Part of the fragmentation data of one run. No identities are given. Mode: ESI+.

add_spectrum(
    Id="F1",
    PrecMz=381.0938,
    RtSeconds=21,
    mz=[112.051, 137.046, 185.044, 203.053, 219.048, 220.053, 335.097],
    y=[0.571, 0.050, 0.043, 1.000, 0.494, 0.043, 0.043]
)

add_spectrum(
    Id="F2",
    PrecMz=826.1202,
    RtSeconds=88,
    mz=[188.071, 189.075, 205.097, 622.028, 623.033],
    y=[0.323, 0.060, 0.198, 1.000, 0.166]
)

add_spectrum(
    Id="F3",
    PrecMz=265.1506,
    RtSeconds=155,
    mz=[117.034, 145.029, 146.033, 149.060, 177.055, 178.059],
    y=[0.216, 0.884, 0.059, 0.193, 1.000, 0.080]
)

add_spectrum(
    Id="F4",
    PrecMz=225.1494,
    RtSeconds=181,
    mz=[85.029, 154.066, 181.076, 182.078, 199.088, 200.092],
    y=[0.070, 0.406, 0.729, 0.100, 1.000, 0.076]
)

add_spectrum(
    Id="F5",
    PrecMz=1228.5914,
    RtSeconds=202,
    mz=[754.435, 1210.581, 1211.586, 1212.586, 1213.596, 1228.596],
    y=[0.075, 1.000, 0.595, 0.261, 0.058, 0.127]
)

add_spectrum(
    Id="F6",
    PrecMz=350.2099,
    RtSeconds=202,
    mz=[86.097, 87.100, 120.082, 157.135, 158.137, 166.088],
    y=[0.899, 0.049, 0.318, 1.000, 0.085, 0.107]
)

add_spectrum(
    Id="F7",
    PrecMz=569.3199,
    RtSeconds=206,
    mz=[70.067, 84.047, 84.083, 86.097, 110.073, 120.083, 129.105, 136.077, 159.094, 183.151, 197.130, 227.108, 284.141, 569.323],
    y=[0.138, 0.096, 0.189, 0.138, 0.099, 0.110, 0.594, 0.214, 0.091, 0.088, 0.091, 0.114, 0.086, 1.000]
)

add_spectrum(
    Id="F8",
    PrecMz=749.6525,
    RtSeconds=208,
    mz=[70.066, 84.082, 86.098, 120.083, 127.042, 129.104, 130.090, 147.115, 226.157, 227.106, 244.167, 322.182, 352.192, 747.792],
    y=[0.538, 0.720, 0.432, 0.834, 0.228, 1.000, 0.186, 0.174, 0.342, 0.168, 0.614, 0.245, 0.211, 0.138]
)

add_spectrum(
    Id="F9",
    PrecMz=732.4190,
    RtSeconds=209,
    mz=[86.098, 226.123, 244.097, 322.193, 355.167, 435.278, 603.676, 604.008, 636.699, 637.031, 662.406, 700.911, 727.925, 728.421],
    y=[0.751, 0.960, 0.502, 0.667, 0.971, 0.545, 0.799, 0.725, 0.506, 0.607, 1.000, 0.602, 0.534, 0.510]
)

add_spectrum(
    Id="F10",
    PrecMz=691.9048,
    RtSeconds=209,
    mz=[86.098, 226.122, 355.167, 435.278, 519.322, 549.656, 549.990, 550.325, 582.678, 583.013, 646.899, 647.401, 647.902, 662.408],
    y=[0.297, 0.436, 0.462, 0.331, 0.460, 0.761, 0.759, 0.474, 0.387, 0.452, 1.000, 0.738, 0.288, 0.458]
)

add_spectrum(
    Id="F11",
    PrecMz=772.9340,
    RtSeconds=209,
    mz=[86.098, 226.122, 322.194, 355.167, 435.277, 548.364, 657.693, 658.030, 662.408, 663.409, 690.716, 691.052, 700.913, 772.936],
    y=[0.490, 0.648, 0.626, 1.000, 0.573, 0.412, 0.397, 0.433, 0.864, 0.328, 0.327, 0.379, 0.332, 0.419]
)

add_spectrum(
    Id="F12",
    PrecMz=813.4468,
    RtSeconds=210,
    mz=[86.098, 198.127, 226.121, 322.191, 355.167, 435.279, 509.796, 662.411, 663.411, 736.412, 736.908, 791.453, 808.947, 809.442],
    y=[0.396, 0.404, 0.764, 0.377, 0.814, 0.588, 0.382, 1.000, 0.367, 0.463, 0.430, 0.755, 0.384, 0.448]
)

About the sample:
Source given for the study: food metagenome
MS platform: maXis
Preparation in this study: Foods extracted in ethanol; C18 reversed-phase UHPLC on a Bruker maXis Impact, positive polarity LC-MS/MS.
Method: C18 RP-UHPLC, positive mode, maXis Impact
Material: food
Extract: ethanol
Dose: 10x dilution
Data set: FOOD Project - Plate 1
